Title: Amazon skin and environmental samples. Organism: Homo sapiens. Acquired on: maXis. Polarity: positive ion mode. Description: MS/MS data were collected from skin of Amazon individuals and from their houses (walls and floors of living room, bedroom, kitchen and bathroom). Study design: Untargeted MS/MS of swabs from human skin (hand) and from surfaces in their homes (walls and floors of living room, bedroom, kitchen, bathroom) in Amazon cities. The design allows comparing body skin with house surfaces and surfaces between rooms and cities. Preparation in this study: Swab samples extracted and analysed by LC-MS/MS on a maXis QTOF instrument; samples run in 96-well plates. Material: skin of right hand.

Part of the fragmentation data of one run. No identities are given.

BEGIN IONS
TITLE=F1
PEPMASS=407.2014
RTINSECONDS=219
121.0650 9
123.1188 11
165.0879 19
167.0697 15
181.0401 10
183.0978 22
203.1093 10
209.0760 11
211.0936 20
222.0879 11
235.1265 15
246.0501 9
251.1247 13
266.1497 10
274.1418 9
277.1718 9
341.1514 11
373.6795 9
405.1872 11
405.2207 12
405.2290 21
407.2030 100
END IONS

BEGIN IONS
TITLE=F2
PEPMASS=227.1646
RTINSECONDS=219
81.0724 55
95.0881 60
97.0678 49
99.0443 45
107.0854 100
123.0857 82
127.0750 66
135.0815 54
137.1018 82
139.1128 83
142.9673 46
176.0788 65
186.9686 49
207.0952 46
209.1187 73
209.1544 80
211.0909 48
211.1718 75
216.0969 46
219.0645 48
225.1051 49
227.1680 99
END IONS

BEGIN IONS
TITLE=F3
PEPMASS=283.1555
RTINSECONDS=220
107.0514 28
111.0822 26
135.0762 24
143.1076 30
153.0913 48
153.1276 25
158.1247 25
173.1184 25
179.1176 25
201.0802 26
209.0684 24
219.0546 36
229.1257 26
248.2504 25
249.1857 35
253.1260 28
264.1638 25
265.1443 80
270.1408 24
272.1048 26
272.1442 25
283.1564 100
END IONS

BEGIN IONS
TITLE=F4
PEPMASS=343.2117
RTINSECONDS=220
86.0623 59
97.0666 55
99.0844 56
131.1607 49
143.0895 53
145.1099 64
153.0923 100
158.0872 49
199.0640 62
199.1033 56
233.1555 71
254.1170 51
267.1958 96
279.1512 69
291.1921 61
297.1425 51
309.1979 51
319.9911 51
324.1810 69
324.2173 68
325.2079 74
341.7024 57
END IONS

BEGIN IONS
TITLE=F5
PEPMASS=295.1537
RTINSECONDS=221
86.0733 13
121.0431 13
133.1053 12
135.0805 11
136.0712 13
151.1146 13
159.1212 13
173.0452 12
192.1246 15
193.1512 11
202.1104 13
210.1129 11
219.1424 11
223.0577 12
263.0518 12
276.1911 12
277.1613 16
277.1723 19
279.1612 11
291.0366 12
293.1726 18
295.1531 100
END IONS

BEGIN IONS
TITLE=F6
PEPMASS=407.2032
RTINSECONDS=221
165.1047 14
171.0805 12
179.0697 19
194.1220 12
197.1529 13
199.0752 14
215.1423 12
221.1202 12
221.1438 15
247.0803 12
290.0979 12
298.0959 13
313.1469 15
318.1233 14
327.1718 12
329.1093 13
377.1771 12
387.2474 13
391.2002 22
405.1880 16
405.2297 30
407.2033 100
END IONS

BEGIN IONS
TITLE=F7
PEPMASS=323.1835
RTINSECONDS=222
113.0594 26
151.0750 32
163.1081 25
171.1206 25
175.0802 41
179.0735 25
201.0925 34
206.9780 24
207.1372 32
211.0563 25
211.1488 25
219.1381 26
222.1680 27
238.1503 26
285.2742 37
287.1712 32
305.1464 25
305.1718 40
307.1916 50
321.1289 29
321.1653 27
323.1822 100
END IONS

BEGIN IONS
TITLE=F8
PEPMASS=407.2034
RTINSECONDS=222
99.0423 12
108.0545 12
127.0788 12
149.0979 13
157.0971 16
159.1212 12
181.1267 11
182.1073 12
199.0865 11
207.1382 18
223.0762 13
266.1919 12
314.1574 14
319.1861 12
328.1687 15
332.2110 15
347.1740 16
371.1897 18
373.1946 13
397.1407 12
405.1861 29
407.2029 100
END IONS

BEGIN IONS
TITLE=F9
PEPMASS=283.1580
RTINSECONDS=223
97.1051 49
107.0501 89
109.0653 43
109.1051 55
125.1018 45
131.0924 52
135.1198 46
137.1424 51
143.0743 60
151.0764 70
189.1327 57
194.9733 43
198.1339 53
204.9978 43
207.1467 51
216.0706 43
223.1336 46
235.1106 51
265.1420 100
272.1344 49
277.0957 51
281.1411 46
END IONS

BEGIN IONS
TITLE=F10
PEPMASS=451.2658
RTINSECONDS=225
101.0586 8
147.0802 12
169.0904 8
207.1038 14
209.1166 7
249.1114 9
251.1264 8
263.1284 8
273.1487 10
276.2096 7
278.1910 8
281.1311 8
321.1623 10
349.1793 9
364.1870 8
373.2018 12
413.2186 9
431.2377 9
433.2598 10
434.2271 9
449.2483 25
451.2654 100
END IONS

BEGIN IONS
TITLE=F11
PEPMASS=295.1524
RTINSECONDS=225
76.0408 31
96.9778 22
119.0892 21
125.0988 26
132.0912 24
135.1175 24
142.9864 23
147.0585 21
154.0343 22
183.0985 21
188.0789 29
191.0569 23
195.1843 22
208.0777 24
229.1559 28
257.1461 22
261.1882 29
262.2141 21
267.1691 21
277.1354 31
293.2283 24
295.1533 100
END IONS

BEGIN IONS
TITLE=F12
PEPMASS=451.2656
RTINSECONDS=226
113.0731 5
137.0617 6
139.1144 6
143.1100 6
164.1100 6
189.1356 6
209.1148 5
224.1309 6
242.1174 8
255.1068 6
265.1506 9
266.1076 6
267.1594 6
297.1186 5
324.1082 5
428.2898 6
433.2072 6
433.2474 13
435.2680 8
449.2163 11
449.2492 27
451.2654 100
END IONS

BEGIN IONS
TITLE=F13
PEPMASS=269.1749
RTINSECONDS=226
99.0819 45
103.0630 47
109.0985 52
115.0775 49
121.0978 44
129.0518 65
147.1092 45
163.1149 100
165.0923 64
168.1379 44
173.1311 45
183.0976 56
191.1092 60
211.1643 77
219.1392 64
235.1441 51
237.1471 99
239.1595 66
247.0915 61
247.9655 47
251.1647 69
269.1717 63
END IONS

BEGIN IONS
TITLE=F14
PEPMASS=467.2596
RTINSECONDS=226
87.0462 12
102.0543 11
121.1000 11
200.0751 11
211.0621 12
211.1343 16
251.1225 16
254.1392 11
255.1131 12
267.1557 22
293.1773 12
335.1962 11
348.2194 14
350.2020 13
351.1765 13
362.1942 12
371.1706 12
384.1394 11
435.2337 11
449.2592 19
465.2474 32
467.2602 100
END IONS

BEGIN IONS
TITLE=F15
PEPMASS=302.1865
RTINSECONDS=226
95.0593 42
95.0881 27
108.0896 24
109.0674 26
123.0792 39
134.1026 33
137.0598 45
137.0972 24
138.0659 26
139.0792 23
159.1187 32
167.1088 24
183.1039 57
192.0916 23
201.1395 26
222.1531 25
238.1565 24
253.2020 26
257.1589 23
258.1925 100
265.1389 32
284.1832 45
END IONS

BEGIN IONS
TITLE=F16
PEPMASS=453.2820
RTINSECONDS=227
83.0697 8
143.1053 5
155.0995 6
164.1508 6
171.1050 6
179.1017 6
199.1258 5
242.1832 5
251.1641 6
267.1544 7
293.1422 7
312.1628 6
332.1929 6
335.1962 9
393.1873 5
393.2127 6
399.2393 7
433.2458 12
435.2578 9
437.2309 7
451.2672 61
453.2796 100
END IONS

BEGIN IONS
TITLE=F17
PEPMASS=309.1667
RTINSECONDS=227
96.0930 16
113.0605 14
115.0669 14
123.1189 15
125.0988 22
127.0763 26
127.1102 29
137.0982 19
147.1156 42
149.0930 29
153.0219 16
155.1061 22
165.1342 16
189.1255 14
252.1150 15
273.1821 26
275.1970 14
291.1943 18
293.1705 16
307.1545 22
307.1828 18
309.1681 100
END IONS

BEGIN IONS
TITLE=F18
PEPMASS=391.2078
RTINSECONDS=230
123.1183 16
139.0761 10
141.0887 8
147.1227 9
153.0908 14
171.0791 8
193.1423 8
203.1260 8
225.1023 8
241.1187 9
245.1375 9
247.1492 9
251.1784 8
262.1145 10
290.0609 9
331.1359 8
333.1748 15
373.1547 9
373.1989 14
389.1955 14
389.2517 32
391.2116 100
END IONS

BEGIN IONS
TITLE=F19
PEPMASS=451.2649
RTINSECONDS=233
95.0834 6
125.0988 10
133.0888 11
163.0091 6
164.1125 6
183.1045 6
189.1055 6
195.0733 7
195.0983 8
228.1412 6
245.1249 6
251.1257 8
284.1458 6
325.1828 7
333.1647 7
335.1439 7
422.7045 6
433.2221 6
433.2509 7
435.2728 9
449.2502 42
451.2642 100
END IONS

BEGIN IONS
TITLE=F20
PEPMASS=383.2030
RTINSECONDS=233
93.0731 69
124.0559 39
155.0673 59
155.1078 55
163.0777 39
167.0287 43
179.1061 61
181.1187 41
183.1066 55
201.1253 39
202.1036 39
214.1434 55
226.1205 43
251.1300 41
283.1514 43
292.1604 44
347.2187 44
349.1995 44
367.2719 60
381.1945 63
381.2213 100
383.2042 56
END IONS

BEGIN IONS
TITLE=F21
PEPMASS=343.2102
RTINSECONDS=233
99.0451 93
101.0566 88
121.0650 68
141.0919 70
148.1212 69
181.0481 85
184.1712 72
204.1079 68
207.0992 73
227.1718 95
236.1392 66
255.1449 69
289.1831 84
301.1404 87
302.1047 72
305.1739 74
310.2163 100
324.1794 91
325.1935 67
341.1919 85
341.2628 78
341.6694 68
END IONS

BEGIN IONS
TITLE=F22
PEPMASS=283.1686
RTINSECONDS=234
95.0502 10
96.0910 10
107.0502 100
108.0549 10
125.0954 14
147.0789 11
149.1027 9
158.0714 11
167.1109 17
183.1043 11
189.1252 15
199.0837 11
213.0916 10
214.1085 9
254.1899 10
263.1121 10
264.1266 15
264.1674 14
265.1402 17
265.2263 10
267.1801 12
283.1660 71
END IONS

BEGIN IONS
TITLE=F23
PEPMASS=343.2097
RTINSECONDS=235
110.1058 45
127.0766 70
135.1221 63
157.0909 51
181.0495 90
195.0344 45
202.1133 44
225.1500 40
227.1579 47
229.1047 40
256.8338 45
257.1079 42
267.1910 64
279.1048 40
289.1439 40
309.2131 51
311.2186 65
323.1822 41
326.1299 45
326.2141 100
327.2173 45
341.1963 41
END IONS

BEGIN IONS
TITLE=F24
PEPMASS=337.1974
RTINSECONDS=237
107.0730 12
107.0894 9
121.1021 8
127.0765 8
139.0744 8
153.0906 15
159.0133 8
175.0830 8
179.1069 9
201.1505 9
202.1117 10
219.1438 9
223.1266 14
236.1571 10
237.1113 10
266.1593 9
278.1489 9
281.1209 9
306.1399 8
321.1767 9
335.1844 31
337.1963 100
END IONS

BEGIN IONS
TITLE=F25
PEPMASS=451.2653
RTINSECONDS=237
123.0811 7
127.0787 6
163.0699 7
173.1379 6
193.1233 6
209.1112 8
221.1142 8
234.1238 11
251.1241 9
262.1380 7
295.1512 8
335.1833 7
343.1664 6
353.1938 7
373.1953 7
393.2161 8
417.2956 8
431.2296 8
433.2624 8
449.0485 8
449.2519 35
451.2649 100
END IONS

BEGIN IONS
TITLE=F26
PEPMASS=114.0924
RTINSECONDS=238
95.0842 9
97.0639 10
114.0915 100
END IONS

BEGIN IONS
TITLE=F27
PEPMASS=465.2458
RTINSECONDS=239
119.0891 19
157.0815 25
159.1212 18
165.0664 16
193.1206 16
203.0980 24
231.1433 19
239.1268 28
265.1430 20
309.1667 16
349.1789 19
367.2207 18
371.1436 18
407.2522 18
413.2225 21
419.2298 29
429.2323 17
447.2584 20
463.2292 51
463.2396 30
463.2515 32
465.2423 100
END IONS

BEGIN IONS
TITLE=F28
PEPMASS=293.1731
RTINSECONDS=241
86.0955 22
119.0876 43
123.0526 22
123.0782 40
123.1182 27
143.1012 30
149.1367 25
158.9983 23
159.0961 22
185.1351 23
193.1593 38
199.1509 41
206.1921 22
210.1590 23
217.0360 23
217.1590 39
235.1745 38
249.2317 22
258.1927 25
265.1387 22
291.1588 23
293.1732 100
END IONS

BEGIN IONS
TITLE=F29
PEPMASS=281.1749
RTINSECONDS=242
107.0514 89
126.0657 45
128.1163 43
135.1220 47
149.0210 70
153.0883 43
155.1088 100
157.1015 49
172.0738 47
177.0907 81
194.0777 43
195.1030 46
212.1610 45
224.1160 43
245.1547 41
250.7437 43
260.1130 45
263.1584 75
265.1421 65
271.1743 43
273.0841 43
281.1782 94
END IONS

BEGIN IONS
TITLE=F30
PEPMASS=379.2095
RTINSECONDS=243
98.9889 19
111.0487 17
125.0975 17
127.1169 19
129.0925 18
173.1315 21
189.0535 19
193.1358 20
199.1145 31
208.0748 17
209.0970 19
219.1381 20
221.1143 19
227.1080 19
268.1090 18
313.1927 18
330.9295 17
343.2235 23
363.2202 17
377.1963 36
377.2239 36
379.2130 100
END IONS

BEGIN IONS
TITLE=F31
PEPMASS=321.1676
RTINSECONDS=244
84.0529 42
85.0620 36
85.1023 36
123.0804 35
123.1183 63
136.9842 36
149.1100 41
151.1097 34
167.0673 60
223.1766 38
259.1585 43
269.1452 45
279.1571 56
285.1635 37
285.2125 36
287.1779 42
287.2074 42
290.1634 53
303.1942 40
313.6714 36
319.1845 90
321.1677 100
END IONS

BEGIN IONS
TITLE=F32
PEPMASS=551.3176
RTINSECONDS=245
152.0790 15
163.0726 14
183.1067 15
190.0334 16
223.1558 14
225.1122 19
252.1624 17
255.1338 18
267.1594 16
279.1945 15
307.1503 15
308.2042 17
315.0743 15
335.1779 16
337.1792 17
374.2025 14
409.2209 16
493.2780 14
533.3077 18
534.3201 23
549.3016 31
551.3171 100
END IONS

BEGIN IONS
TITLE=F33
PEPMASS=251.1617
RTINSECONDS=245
95.0474 5
121.1050 8
135.0806 6
152.0717 10
153.0232 12
159.1149 6
167.1393 5
170.0482 13
177.1012 7
183.1040 6
184.1557 6
189.1262 6
190.0800 7
191.1065 7
200.0892 6
202.1105 8
209.1546 5
211.0837 7
221.0996 6
234.1849 5
241.1449 6
251.1621 100
END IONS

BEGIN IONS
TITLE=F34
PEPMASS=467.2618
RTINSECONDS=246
124.0980 27
135.0875 26
165.1304 41
183.1049 63
189.0591 31
189.1712 26
231.1326 38
233.1213 28
239.1686 29
246.0690 27
248.2098 28
249.1158 28
251.1289 47
251.1634 50
264.1332 31
265.1332 32
270.1017 26
293.1358 65
335.2181 27
465.2465 68
465.2821 100
467.2626 100
END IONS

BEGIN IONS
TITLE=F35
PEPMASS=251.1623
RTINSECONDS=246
81.0707 3
83.0851 4
93.0616 3
101.1027 5
137.0959 4
139.0739 4
161.1263 3
167.1033 3
170.0479 7
175.1464 4
179.0326 3
187.1124 3
187.1505 3
191.0845 3
191.1423 3
191.1807 4
220.1034 4
222.0970 3
233.1608 3
234.1606 4
235.1747 6
251.1627 100
END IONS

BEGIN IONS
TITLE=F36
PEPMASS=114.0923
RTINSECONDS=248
80.0696 1
114.0926 100
END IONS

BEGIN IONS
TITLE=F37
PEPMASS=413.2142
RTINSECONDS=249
107.0858 16
109.0653 16
109.1048 16
147.1205 32
175.1148 16
183.1040 24
191.1386 18
193.0185 16
227.1253 20
234.1971 16
248.1722 19
274.1847 16
276.7021 16
280.1753 15
289.1406 24
337.1682 16
351.2122 19
379.2473 35
411.0514 15
411.1619 15
411.2117 26
413.2127 100
END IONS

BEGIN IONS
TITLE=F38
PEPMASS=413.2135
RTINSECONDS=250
81.0717 54
127.1114 50
129.0563 72
129.0924 49
135.0828 55
141.1310 52
143.1062 58
151.0798 49
151.1145 80
153.0922 59
169.1239 59
173.1654 50
175.1094 63
185.1567 50
211.1400 65
251.1614 49
300.1381 48
305.1112 51
379.2593 51
411.1539 100
411.1944 76
413.2170 82
END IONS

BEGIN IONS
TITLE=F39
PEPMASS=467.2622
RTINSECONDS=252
95.0493 13
99.0443 11
119.0870 14
123.0748 17
148.1140 9
165.0906 13
207.1239 12
227.1282 13
237.1237 11
245.1343 14
247.1398 10
251.1269 15
252.1278 10
265.1389 14
267.1543 20
351.1745 11
435.2627 16
449.2555 10
451.3351 11
465.1963 13
465.2456 42
467.2598 100
END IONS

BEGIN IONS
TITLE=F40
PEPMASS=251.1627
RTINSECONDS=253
107.0834 30
117.0737 39
137.0944 34
145.0141 30
149.0979 33
150.1338 37
165.0971 39
168.1379 29
175.1057 43
185.0486 38
186.0370 33
191.1422 32
195.0622 40
199.0949 29
212.0221 49
214.0881 30
215.1424 34
231.1011 41
235.1319 30
239.1208 42
244.1610 29
251.1610 100
END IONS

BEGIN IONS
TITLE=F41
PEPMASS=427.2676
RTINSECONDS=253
95.0521 57
109.0678 50
117.0930 86
127.0757 76
138.0612 57
139.1144 86
145.1075 64
171.1018 56
207.1525 55
209.0788 53
219.1411 85
227.1145 57
271.1056 66
299.1438 51
304.1121 74
324.1382 65
350.2070 57
391.2516 64
408.2750 55
409.2718 56
425.2047 73
425.2419 100
END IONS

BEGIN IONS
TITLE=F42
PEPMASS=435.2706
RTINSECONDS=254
143.1042 13
169.1267 6
184.0737 9
186.1429 7
214.1406 6
218.0801 7
227.1248 6
231.1465 6
251.1281 10
285.1320 6
317.1457 7
319.1451 7
320.1941 6
377.1890 6
384.0967 7
399.9150 8
406.3293 6
414.9624 8
417.2558 9
433.2226 17
433.2570 15
435.2729 100
END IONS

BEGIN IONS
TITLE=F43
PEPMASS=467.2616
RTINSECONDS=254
117.0953 15
127.0744 20
149.0955 15
157.1265 15
161.0985 15
173.0636 15
184.0818 18
191.0735 19
197.9661 18
238.1351 15
251.1267 20
265.1843 24
267.1595 20
269.1421 15
281.1365 18
309.1674 22
323.1714 20
365.2009 17
450.2570 16
465.2446 24
465.2755 28
467.2614 100
END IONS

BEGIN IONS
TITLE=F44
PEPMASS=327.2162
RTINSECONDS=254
97.0679 49
99.0424 45
107.0896 100
110.1059 55
111.0424 49
113.0955 95
125.0944 50
154.1207 44
161.1364 50
163.1120 57
171.0999 49
185.0812 44
193.0766 68
223.1316 77
226.1176 55
240.0656 56
265.0516 48
267.1580 70
273.1605 46
293.2125 61
310.2136 57
311.2222 46
END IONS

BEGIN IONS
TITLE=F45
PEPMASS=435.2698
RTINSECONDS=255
95.0494 7
108.0979 8
125.0973 7
129.0564 7
163.1145 6
176.0737 8
180.1409 7
209.0830 7
319.1508 10
324.1799 6
333.1358 7
335.1783 7
346.2097 6
359.2191 7
377.2055 6
401.2140 9
417.2618 7
419.2311 8
419.2784 9
433.2210 20
433.2520 14
435.2719 100
END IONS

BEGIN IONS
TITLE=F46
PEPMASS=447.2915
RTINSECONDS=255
151.1122 11
169.1086 10
173.0648 10
223.1281 10
230.1532 9
245.1420 12
258.1674 10
303.1665 9
307.1626 12
307.1969 19
319.1491 10
333.1625 18
349.1750 14
389.1937 10
393.2219 10
393.2661 12
411.2379 9
411.2726 12
413.2091 10
429.2445 14
431.2564 10
447.2903 100
END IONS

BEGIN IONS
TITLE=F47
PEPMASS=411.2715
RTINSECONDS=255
95.0881 40
123.0847 43
125.0923 94
127.0766 50
127.1103 63
163.1128 53
165.0914 63
193.1456 42
195.1317 58
205.1224 60
216.1452 44
219.1362 55
235.1290 51
267.1595 58
280.1621 48
298.1750 45
375.2447 43
393.2610 72
401.1483 40
409.2184 71
409.2555 100
411.2706 72
END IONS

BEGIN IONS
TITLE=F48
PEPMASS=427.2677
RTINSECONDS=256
117.0934 72
149.0945 65
155.1095 89
175.1334 86
179.1071 56
183.1007 77
213.1149 100
233.1715 65
269.1355 67
295.1516 71
311.1836 62
341.2471 56
351.2137 82
359.2606 67
377.2690 72
384.1434 57
390.2419 72
391.2399 66
395.2755 83
425.2168 71
425.2726 65
427.2704 84
END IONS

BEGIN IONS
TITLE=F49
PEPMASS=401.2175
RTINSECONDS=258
100.0858 35
109.0675 36
125.0973 84
128.0827 40
132.1119 39
135.0783 43
143.1172 36
148.0802 49
150.1022 36
151.1196 35
154.0961 50
180.0796 40
180.1409 38
193.0573 36
203.1477 53
207.1378 35
227.1232 42
365.2105 35
384.3345 41
399.2123 74
399.2872 35
401.2213 100
END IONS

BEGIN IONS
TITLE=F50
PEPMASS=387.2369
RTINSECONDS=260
93.0674 25
97.1012 48
125.0971 41
152.1110 32
155.1095 27
161.0960 25
167.0699 26
180.1383 25
183.1390 26
200.1680 31
221.1529 44
223.0936 25
223.1381 28
227.1282 36
232.1360 37
237.1116 29
315.2128 25
333.2113 35
338.9961 31
367.2477 40
385.2498 26
387.2344 100
END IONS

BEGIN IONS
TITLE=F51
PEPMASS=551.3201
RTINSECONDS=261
151.0780 19
173.1363 11
184.0776 22
184.1277 12
189.0947 12
281.0946 13
281.1413 11
296.1019 11
307.1952 13
309.1684 21
321.1625 14
340.1757 15
347.1743 15
350.2109 12
369.1879 14
469.2611 12
491.2625 11
533.3160 14
533.4338 13
535.2971 14
549.2994 58
551.3187 100
END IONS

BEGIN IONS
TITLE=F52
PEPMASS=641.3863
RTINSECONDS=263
157.1325 22
179.0725 22
185.0823 33
193.0876 22
197.1327 31
215.1405 23
231.0973 22
243.1330 43
277.2118 23
309.1900 21
323.1785 23
329.0930 22
329.1961 22
344.1848 48
393.2544 24
453.1829 22
484.3040 25
524.2310 23
623.3726 68
639.3047 26
639.3947 24
641.3824 100
END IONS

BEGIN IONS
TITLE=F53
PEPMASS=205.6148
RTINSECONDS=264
87.0448 45
97.0993 49
100.0858 51
101.0597 54
105.0728 51
121.0629 43
136.0667 57
154.1059 44
162.0967 43
165.0103 50
165.1370 53
175.0806 65
176.0975 87
185.0999 54
187.1124 50
190.7714 51
193.0766 51
193.8619 61
194.0806 41
194.1049 100
195.0672 42
203.1183 57
END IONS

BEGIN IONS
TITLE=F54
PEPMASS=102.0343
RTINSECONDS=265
79.0200 26
81.5197 32
88.0245 100
88.5271 33
90.5258 63
93.1825 8
97.0287 32
END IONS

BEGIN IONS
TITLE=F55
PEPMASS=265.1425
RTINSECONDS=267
85.1005 25
96.0930 27
98.9751 24
99.0840 23
127.1237 24
133.0985 24
183.0018 31
183.1040 46
195.1372 24
205.0833 29
206.0153 24
207.0993 27
209.1104 27
217.1240 22
221.1528 25
226.1205 23
245.0969 27
248.1127 22
248.1440 34
248.2254 27
250.1931 30
265.1436 100
END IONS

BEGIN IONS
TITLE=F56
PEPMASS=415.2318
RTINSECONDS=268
82.0383 25
109.0798 22
125.0956 36
170.1182 25
171.1024 23
191.1283 22
193.0902 23
225.1190 48
227.1293 53
231.8269 22
233.1060 26
256.1269 37
369.2349 23
371.2599 24
379.2437 30
379.2699 27
397.2175 26
400.1969 27
407.2191 22
408.1824 24
413.3276 24
415.2332 100
END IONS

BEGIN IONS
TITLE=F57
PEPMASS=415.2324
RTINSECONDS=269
83.0480 16
97.1015 16
101.0586 18
165.0919 15
171.1004 22
179.1016 15
184.0736 16
197.1640 16
219.1763 15
222.1264 19
223.0945 26
227.1297 15
235.1306 20
326.1980 17
354.2250 16
355.1798 19
378.2833 28
395.2688 21
397.2742 22
399.2282 34
413.2225 24
415.2321 100
END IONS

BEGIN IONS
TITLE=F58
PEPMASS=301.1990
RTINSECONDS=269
107.0895 12
123.1210 9
133.1007 9
137.0981 9
145.0141 10
163.0751 10
169.1214 9
173.1158 10
186.1888 9
191.0816 9
213.0508 10
221.1260 8
232.1236 10
240.0993 11
244.1920 8
250.1333 8
268.1382 9
269.1059 10
269.1809 8
283.1528 11
284.1423 8
301.1985 100
END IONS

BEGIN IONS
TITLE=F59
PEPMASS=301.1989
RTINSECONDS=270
83.0480 9
95.0861 9
105.0686 8
135.0019 9
137.0562 8
157.0217 9
163.1106 7
172.0320 10
195.0288 7
200.1031 8
223.1676 7
224.1368 9
225.1290 8
253.1861 8
264.1750 8
267.2015 8
270.1277 9
273.1190 8
282.2086 9
286.1531 7
291.1349 9
301.1961 100
END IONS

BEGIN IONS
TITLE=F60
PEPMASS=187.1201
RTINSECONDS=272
87.0462 48
101.0586 50
123.1144 41
125.0054 52
127.0923 33
145.1027 100
146.1078 37
151.0794 42
163.1103 33
166.0677 48
167.0698 53
168.1430 53
169.0154 37
169.0335 43
175.0752 59
177.1277 45
180.9635 34
182.0911 30
182.1314 40
184.0251 34
END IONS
